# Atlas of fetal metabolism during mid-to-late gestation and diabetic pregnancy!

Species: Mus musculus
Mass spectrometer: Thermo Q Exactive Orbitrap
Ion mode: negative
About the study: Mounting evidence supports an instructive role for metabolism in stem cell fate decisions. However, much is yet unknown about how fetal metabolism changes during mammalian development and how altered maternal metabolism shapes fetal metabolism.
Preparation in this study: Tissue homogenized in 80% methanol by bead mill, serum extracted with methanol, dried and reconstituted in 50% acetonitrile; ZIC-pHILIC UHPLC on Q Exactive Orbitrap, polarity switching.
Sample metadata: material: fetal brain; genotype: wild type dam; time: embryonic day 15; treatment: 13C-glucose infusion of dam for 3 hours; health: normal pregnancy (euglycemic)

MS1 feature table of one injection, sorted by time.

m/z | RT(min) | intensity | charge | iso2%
319.1058 | 6.43 | 2.8e4 | - | -
326.0880 | 6.43 | 2.7e4 | - | -
185.0751 | 6.43 | 2.5e4 | - | -
283.0291 | 6.43 | 2.5e4 | - | -
182.0649 | 6.43 | 2.0e4 | - | -
287.0347 | 6.43 | 1.9e4 | - | -
322.0815 | 6.43 | 1.8e4 | - | -
122.0314 | 6.43 | 1.6e4 | - | -
320.1091 | 6.43 | 1.5e4 | - | -
210.0794 | 6.43 | 1.4e4 | - | -
116.9270 | 6.48 | 8.6e4 | - | -
323.0781 | 6.48 | 8.6e4 | 1 | -
194.9047 | 6.48 | 8.3e4 | - | -
135.0109 | 6.48 | 7.6e4 | - | -
437.0690 | 6.48 | 7.0e4 | - | -
355.0509 | 6.48 | 5.3e4 | - | -
135.0341 | 6.48 | 4.6e4 | - | -
403.0273 | 6.48 | 3.8e4 | - | -
173.0809 | 6.48 | 3.5e4 | - | -
341.0365 | 6.48 | 3.5e4 | - | -
329.0982 | 6.48 | 2.9e4 | - | -
325.0851 | 6.48 | 2.7e4 | - | -
361.0058 | 6.48 | 2.4e4 | - | -
331.0525 | 6.48 | 2.3e4 | - | -
154.0165 | 6.48 | 2.0e4 | - | -
158.0446 | 6.48 | 1.8e4 | - | -
161.0555 | 6.48 | 1.6e4 | - | -
192.0868 | 6.48 | 1.6e4 | - | -
182.9563 | 6.53 | 6.1e4 | - | -
197.0210 | 6.53 | 5.9e4 | - | -
413.0703 | 6.53 | 5.7e4 | - | -
135.0442 | 6.53 | 5.5e4 | - | -
267.0246 | 6.53 | 5.5e4 | - | -
455.0791 | 6.53 | 4.1e4 | - | -
279.0521 | 6.53 | 4.1e4 | - | -
325.0402 | 6.53 | 3.9e4 | - | -
168.0171 | 6.53 | 3.9e4 | - | -
379.0287 | 6.53 | 2.7e4 | - | -
74.9924 | 6.53 | 2.7e4 | - | -
184.9513 | 6.53 | 2.4e4 | - | -
238.0496 | 6.53 | 2.0e4 | - | -
374.0580 | 6.53 | 1.9e4 | - | -
214.0102 | 6.53 | 1.7e4 | - | -
156.9418 | 6.53 | 1.7e4 | - | -
340.9852 | 6.53 | 1.5e4 | - | -
307.0662 | 6.58 | 1.1e5 | - | -
258.9816 | 6.58 | 1.1e5 | - | -
260.9795 | 6.58 | 9.6e4 | - | -
377.0576 | 6.58 | 8.2e4 | - | -
357.0315 | 6.58 | 5.6e4 | - | -
259.9849 | 6.58 | 3.5e4 | - | -
261.9915 | 6.58 | 3.4e4 | - | -
263.9897 | 6.58 | 3.4e4 | - | -
184.9872 | 6.58 | 2.8e4 | - | -
167.0429 | 6.58 | 2.4e4 | - | -
165.0329 | 6.58 | 2.2e4 | - | -
262.9864 | 6.58 | 2.0e4 | - | -
332.1244 | 6.58 | 2.0e4 | - | -
253.0922 | 6.58 | 1.8e4 | - | -
134.9597 | 6.58 | 1.8e4 | - | -
400.0905 | 6.58 | 1.4e4 | - | -
205.0366 | 6.64 | 1.5e5 | - | -
140.9178 | 6.64 | 9.1e4 | - | -
142.9158 | 6.64 | 9.0e4 | - | -
246.9464 | 6.64 | 7.5e4 | - | -
254.9325 | 6.64 | 7.5e4 | - | -
252.9347 | 6.64 | 6.8e4 | - | -
248.9444 | 6.64 | 6.4e4 | - | -
333.0680 | 6.64 | 4.4e4 | - | -
378.0961 | 6.64 | 3.2e4 | - | -
261.9832 | 6.64 | 3.1e4 | - | -
246.9608 | 6.64 | 2.6e4 | - | -
198.0703 | 6.64 | 2.1e4 | - | -
272.0538 | 6.64 | 2.1e4 | - | -
290.9538 | 6.64 | 1.7e4 | - | -
182.9476 | 6.64 | 1.5e4 | - | -
80.9154 | 6.68 | 2.2e5 | - | -
78.9174 | 6.68 | 2.0e5 | - | -
254.8813 | 6.68 | 1.4e5 | - | -
252.8833 | 6.68 | 1.3e5 | - | -
411.0812 | 6.68 | 1.2e5 | - | -
271.9592 | 6.68 | 8.7e4 | - | -
269.9612 | 6.68 | 8.5e4 | - | -
342.0731 | 6.68 | 7.7e4 | - | -
257.8184 | 6.68 | 7.1e4 | - | -
196.0733 | 6.68 | 6.6e4 | - | -
159.5411 | 6.68 | 5.5e4 | - | -
224.0117 | 6.68 | 4.2e4 | - | -
282.1188 | 6.68 | 4.1e4 | - | -
239.1141 | 6.68 | 3.7e4 | - | -
268.9296 | 6.68 | 3.6e4 | - | -
303.0010 | 6.68 | 3.3e4 | - | -
332.8585 | 6.68 | 2.7e4 | - | -
331.1142 | 6.68 | 2.7e4 | - | -
317.1081 | 6.68 | 2.6e4 | - | -
330.8604 | 6.68 | 2.2e4 | - | -
192.9872 | 6.68 | 2.1e4 | - | -
199.8038 | 6.74 | 2.2e5 | - | -
260.9972 | 6.74 | 2.0e5 | 1 | -
162.8377 | 6.74 | 8.7e4 | - | -
269.0151 | 6.74 | 7.9e4 | - | -
160.8406 | 6.74 | 7.0e4 | - | -
325.0936 | 6.74 | 6.6e4 | - | -
267.0174 | 6.74 | 6.6e4 | - | -
132.8664 | 6.74 | 6.3e4 | - | -
357.0665 | 6.74 | 5.4e4 | - | -
201.8008 | 6.74 | 5.2e4 | - | -
312.9075 | 6.74 | 4.5e4 | - | -
96.9429 | 6.74 | 4.1e4 | - | -
330.9181 | 6.74 | 4.0e4 | - | -
134.8636 | 6.74 | 3.9e4 | - | -
185.0844 | 6.74 | 2.8e4 | - | -
262.9952 | 6.79 | 2.3e5 | 1 | 21
220.0573 | 6.79 | 2.1e5 | - | -
115.0022 | 6.79 | 1.6e5 | - | -
92.9265 | 6.79 | 9.5e4 | - | -
184.0806 | 6.79 | 8.7e4 | - | -
94.9236 | 6.79 | 8.5e4 | - | -
222.0547 | 6.79 | 7.7e4 | - | -
221.0607 | 6.79 | 7.5e4 | - | -
285.0447 | 6.79 | 7.1e4 | - | -
288.9920 | 6.79 | 6.0e4 | - | -
290.9901 | 6.79 | 6.0e4 | - | -
304.0152 | 6.79 | 5.7e4 | - | -
381.0834 | 6.79 | 4.4e4 | - | -
96.9785 | 6.79 | 4.2e4 | - | -
306.0119 | 6.79 | 4.0e4 | - | -
170.8320 | 6.79 | 3.8e4 | - | -
373.0982 | 6.79 | 3.7e4 | - | -
369.0840 | 6.79 | 2.7e4 | - | -
305.0441 | 6.85 | 2.0e5 | 1 | -
144.0050 | 6.85 | 1.9e5 | - | -
348.0862 | 6.85 | 1.6e5 | - | -
250.0924 | 6.85 | 1.4e5 | - | -
286.9112 | 6.85 | 1.4e5 | - | -
326.0637 | 6.85 | 1.3e5 | - | -
250.0594 | 6.85 | 1.1e5 | - | -
286.1231 | 6.85 | 1.1e5 | - | -
222.0642 | 6.85 | 9.1e4 | - | -
118.0445 | 6.85 | 8.9e4 | - | -
253.1026 | 6.85 | 8.3e4 | - | -
250.0497 | 6.85 | 8.2e4 | - | -
245.0062 | 6.85 | 7.6e4 | - | -
174.0395 | 6.85 | 7.5e4 | - | -
256.1127 | 6.85 | 7.4e4 | - | -
249.0466 | 6.85 | 7.4e4 | - | -
251.0532 | 6.85 | 6.0e4 | - | -
274.1766 | 6.85 | 5.9e4 | - | -
418.1109 | 6.85 | 5.8e4 | - | -
251.0957 | 6.85 | 5.6e4 | - | -
344.0741 | 6.85 | 5.4e4 | - | -
139.9831 | 6.85 | 5.4e4 | - | -
196.0637 | 6.85 | 5.2e4 | - | -
363.0215 | 6.85 | 4.7e4 | - | -
252.0990 | 6.85 | 4.7e4 | - | -
96.9936 | 6.85 | 4.7e4 | - | -
364.9838 | 6.85 | 4.7e4 | - | -
227.0047 | 6.85 | 4.5e4 | - | -
236.9620 | 6.85 | 4.2e4 | - | -
390.9804 | 6.85 | 4.1e4 | - | -
186.0872 | 6.85 | 3.7e4 | - | -
211.0824 | 6.85 | 3.7e4 | - | -
247.0032 | 6.85 | 3.0e4 | - | -
188.0666 | 6.85 | 2.5e4 | - | -
132.0651 | 6.85 | 2.3e4 | - | -
290.0876 | 6.90 | 1.7e5 | - | -
249.0560 | 6.90 | 1.7e5 | - | -
319.0024 | 6.90 | 1.6e5 | - | -
321.0004 | 6.90 | 1.6e5 | - | -
178.0053 | 6.90 | 1.5e5 | - | -
244.0222 | 6.90 | 1.5e5 | - | -
185.0113 | 6.90 | 1.5e5 | - | -
195.0091 | 6.90 | 1.4e5 | - | -
118.0536 | 6.90 | 1.0e5 | - | -
308.1145 | 6.90 | 9.5e4 | - | -
209.9330 | 6.90 | 9.5e4 | - | -
295.0544 | 6.90 | 9.3e4 | - | -
248.0434 | 6.90 | 9.0e4 | - | -
300.0011 | 6.90 | 8.2e4 | - | -
214.9954 | 6.90 | 7.7e4 | - | -
114.0294 | 6.90 | 7.1e4 | - | -
288.9083 | 6.90 | 6.7e4 | - | -
318.0117 | 6.90 | 5.7e4 | - | -
311.1077 | 6.90 | 5.6e4 | - | -
246.0191 | 6.90 | 5.1e4 | - | -
192.0501 | 6.90 | 4.9e4 | - | -
251.0627 | 6.90 | 4.8e4 | - | -
118.0328 | 6.90 | 4.6e4 | - | -
154.0262 | 6.90 | 4.0e4 | - | -
344.1089 | 6.90 | 4.0e4 | - | -
211.9303 | 6.90 | 3.7e4 | - | -
252.0556 | 6.90 | 3.5e4 | - | -
228.9807 | 6.90 | 2.8e4 | - | -
299.0239 | 6.95 | 2.2e5 | - | -
195.1208 | 6.95 | 1.9e5 | - | -
288.1194 | 6.95 | 1.9e5 | 1 | -
72.0076 | 6.95 | 1.8e5 | - | -
431.1030 | 6.95 | 1.6e5 | - | -
276.0942 | 6.95 | 1.5e5 | - | -
74.0233 | 6.95 | 1.5e5 | - | -
